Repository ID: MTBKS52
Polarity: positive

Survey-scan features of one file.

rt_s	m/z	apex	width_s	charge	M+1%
793	149.994	1.3e1	5	-	-
794	100.013	1.9e1	6	-	-
794	604.221	1.6e1	4	-	-
794	489.278	1.5e1	5	-	-
794	509.424	1.2e1	4	-	-
796	531.267	6.7e1	6	-	-
796	153.980	1.4e1	4	-	-
797	154.975	5.3e1	14	-	-
797	141.005	3.3e1	5	-	-
798	113.965	3.4e1	6	-	-
798	564.226	1.1e1	6	-	-
798	619.436	9.1e0	4	-	-
798	114.075	9.1e0	5	-	-
798	487.369	4.4e1	4	-	-
798	108.966	1.6e1	9	-	-
799	483.427	1.0e1	3	-	-
799	102.508	7.1e0	6	-	-
799	100.512	5.5e1	4	-	-
799	491.148	1.3e1	2	-	-
800	184.994	8.8e1	7	-	-
800	113.968	3.2e1	3	-	-
800	482.415	2.8e1	5	-	-
800	532.362	2.5e1	3	-	-
800	117.959	1.6e1	5	-	-
801	223.993	5.9e1	7	-	-
801	113.018	3.2e1	4	-	-
801	487.361	5.2e1	6	-	-
802	154.982	5.0e1	4	-	-
802	114.069	8.1e0	7	-	-
802	144.998	7.1e0	5	-	-
802	140.996	5.3e1	7	-	-
802	165.991	3.9e1	10	-	-
802	108.961	1.1e1	4	-	-
802	644.619	8.8e0	7	-	-
803	510.299	1.7e1	5	-	-
803	126.976	1.1e1	4	-	-
803	185.997	9.1e0	4	-	-
804	110.019	3.2e1	16	-	-
804	493.185	1.9e1	6	-	-
804	102.511	5.1e0	6	-	-
805	141.965	6.0e1	8	-	-
806	338.284	9.4e1	7	-	-
806	138.975	1.7e1	6	-	-
807	263.243	5.3e1	3	-	-
807	186.982	4.4e1	3	-	-
807	491.159	3.3e1	4	-	-
807	507.385	7.1e0	4	-	-
807	417.254	9.3e1	4	-	-
807	463.206	7.1e0	4	-	-
809	145.956	2.5e1	6	-	-
809	101.004	1.4e1	3	-	-
809	443.343	5.0e1	5	-	-
810	491.173	5.2e1	8	-	-
810	419.245	1.1e1	4	-	-
811	100.510	7.4e1	52	-	-
811	111.523	5.9e1	12	-	-
812	110.021	4.2e1	36	-	-
812	113.965	2.6e1	8	-	-
812	487.367	3.3e1	4	-	-
812	421.352	2.1e1	4	-	-
812	520.476	8.1e0	5	-	-
813	243.898	3.3e1	4	-	-
813	594.624	8.1e0	3	-	-
813	131.531	5.1e0	4	-	-
814	113.018	2.9e1	9	-	-
814	108.020	1.3e1	11	-	-
814	108.968	1.1e1	9	-	-
814	870.484	8.1e0	4	-	-
815	108.017	7.8e0	7	-	-
815	457.238	9.6e1	3	-	-
815	141.002	4.2e1	7	-	-
815	144.995	1.3e1	6	-	-
816	184.992	7.4e1	15	-	-
816	183.970	1.6e1	6	-	-
817	163.996	8.1e0	4	-	-
817	428.425	8.1e0	4	-	-
817	124.957	8.1e0	3	-	-
818	112.517	3.6e1	4	-	-
818	620.635	1.0e1	5	-	-
818	110.016	3.0e1	6	-	-
818	534.301	1.6e1	4	-	-
818	436.240	1.2e1	5	-	-
818	673.453	9.4e0	8	-	-
819	452.422	1.9e1	4	-	-
819	178.993	1.9e1	4	-	-
819	100.951	1.0e1	2	-	-
820	182.972	8.8e1	8	-	-
820	143.965	7.4e1	10	-	-
820	277.224	2.8e1	4	-	-
820	114.974	1.0e1	3	-	-
821	608.274	1.8e1	6	-	-
821	578.597	1.2e1	4	-	-
821	155.970	9.1e0	5	-	-
822	223.997	5.9e1	19	-	-
822	140.953	1.7e1	5	-	-
822	336.334	5.7e1	4	-	-
822	417.246	4.8e1	3	-	-
822	101.073	2.4e1	3	-	-
823	112.517	2.1e1	3	-	-
823	117.966	1.9e1	4	-	-
